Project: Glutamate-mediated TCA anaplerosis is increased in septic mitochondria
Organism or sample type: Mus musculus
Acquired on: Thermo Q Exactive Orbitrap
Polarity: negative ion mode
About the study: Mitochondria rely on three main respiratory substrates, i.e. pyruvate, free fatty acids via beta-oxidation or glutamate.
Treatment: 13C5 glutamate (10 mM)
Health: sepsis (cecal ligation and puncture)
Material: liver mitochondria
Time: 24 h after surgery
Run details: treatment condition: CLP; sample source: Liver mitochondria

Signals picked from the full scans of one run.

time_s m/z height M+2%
1827 531.275 6.1e6 5
1830 212.076 1.7e7 -
1831 325.185 1.6e8 4
1831 205.160 4.8e7 -
1831 432.223 1.1e7 4
1832 206.164 7.2e6 -
1833 141.017 7.3e6 -
1835 212.076 1.8e7 -
1840 281.250 2.3e8 2
1841 281.250 2.2e8 -
1842 363.253 5.1e6 -
1843 295.229 5.7e6 -
1846 141.017 6.9e6 -
1849 422.329 1.9e7 4
1849 212.076 1.8e7 -
1849 141.017 8.5e6 -
1852 212.076 1.8e7 -
1852 255.234 7.4e6 -
1855 141.017 7.5e6 -
1859 339.201 5.2e7 4
1862 509.291 2.5e7 4
1862 212.076 1.8e7 -
1863 271.229 5.9e6 1
1863 309.281 5.7e6 -
1864 255.234 7.4e6 -
1864 405.289 5.3e6 3
1866 225.187 5.8e6 1
1868 255.234 6.8e6 -
1873 281.250 9.2e6 -
1880 255.234 6.6e6 -
1882 141.017 6.7e6 -
1883 281.250 5.8e6 -
1884 391.290 6.0e6 -
1886 141.017 6.5e6 -
1888 212.076 1.8e7 -
1888 297.245 5.4e6 -
1890 141.017 7.0e6 -
1891 141.017 7.5e6 -
1892 255.234 6.8e6 -
1893 251.203 6.9e6 -
1893 141.017 6.3e6 -
1895 251.203 1.7e7 1
1899 212.076 1.7e7 -
1902 427.392 1.4e7 3
1902 141.017 7.5e6 -
1905 269.250 5.4e6 -
1909 212.076 1.6e7 -
1912 413.376 6.1e6 3
1912 141.017 7.3e6 -
1913 254.372 4.9e7 -
1913 212.076 1.8e7 -
1914 253.366 1.0e7 1
1916 141.017 6.5e6 -
1916 599.322 1.3e7 5
1921 227.202 4.4e7 -
1923 227.202 5.4e7 1
1926 414.303 5.7e6 4
1928 307.265 6.6e6 -
1928 255.234 6.4e6 -
1929 302.222 6.0e6 -
1930 524.280 5.1e7 -
1931 301.218 3.3e7 -
1933 500.280 7.5e7 4
1933 525.283 1.5e7 -
1933 278.221 8.2e6 -
1934 299.203 8.3e6 -
1934 476.280 3.0e7 -
1934 212.076 1.7e7 -
1935 277.218 5.8e7 -
1938 626.347 2.1e7 7
1938 427.392 8.6e6 4
1942 602.348 1.9e7 -
1946 578.348 7.4e7 6
1948 255.234 5.7e6 -
1950 255.234 5.7e6 -
1950 212.076 1.8e7 -
1953 253.218 1.3e8 1
1964 212.076 1.9e7 -
1965 255.234 6.1e6 -
1968 212.076 1.9e7 -
1972 328.237 8.6e7 -
1974 327.234 4.0e8 -
1974 655.474 2.6e7 12
1974 329.240 1.0e7 -
1980 241.218 1.8e7 1
1984 212.076 1.9e7 -
1986 303.234 1.9e8 -
1987 461.292 7.3e6 5
1989 607.475 9.6e6 9
1990 303.234 4.1e8 2
1990 141.017 7.3e6 -
1990 385.237 5.1e6 3
1991 657.511 1.3e7 10
1992 413.292 3.9e7 3
1996 279.234 7.4e8 -
1998 559.475 2.7e7 8
1998 633.511 1.3e7 8
1998 581.457 5.1e6 -
1998 279.234 8.9e8 2
2000 361.237 8.9e6 -
2006 695.312 7.6e6 9
2008 141.017 9.3e6 -
2010 212.076 1.9e7 -
2010 255.234 6.0e6 -
2014 212.076 2.0e7 -
2015 267.234 7.3e6 -
2018 267.234 7.5e6 2
2020 141.017 1.2e7 -
2021 413.292 6.3e6 3
2024 212.076 1.8e7 -
2028 141.017 1.6e7 -
2042 141.017 2.6e7 -
2043 141.017 3.1e7 -
2043 212.076 1.5e7 -
2043 283.265 1.1e7 1
2049 212.076 1.4e7 -
2050 212.076 1.3e7 -
2053 141.017 4.4e7 -
2054 212.076 1.3e7 -
2054 345.017 5.2e6 10
2056 141.017 4.7e7 -
2057 141.017 4.8e7 -
2060 141.017 5.9e7 -
2060 633.037 5.2e6 4
2061 551.034 8.0e6 4
2062 387.027 2.0e7 2
2062 305.024 1.6e7 -
2062 469.031 1.4e7 3
2062 223.021 1.0e7 -
2064 212.076 1.1e7 -
2065 141.017 6.1e7 -
2068 141.017 4.9e7 -
2074 141.017 3.8e7 -
2075 141.017 4.8e7 -
2080 141.017 3.6e7 -
2091 201.026 2.3e7 14
2096 141.017 1.8e7 -
2100 217.004 1.1e7 1
2103 141.017 1.5e7 -
2122 141.017 1.1e7 -
2123 141.017 1.0e7 -
2138 141.017 8.1e6 -
2147 141.017 8.8e6 -
2160 141.017 8.3e6 -
2171 141.017 7.0e6 -
2182 141.017 6.7e6 -
2188 141.017 5.3e6 -
2195 141.017 5.9e6 -
2208 141.017 5.6e6 -
2214 141.017 5.5e6 -
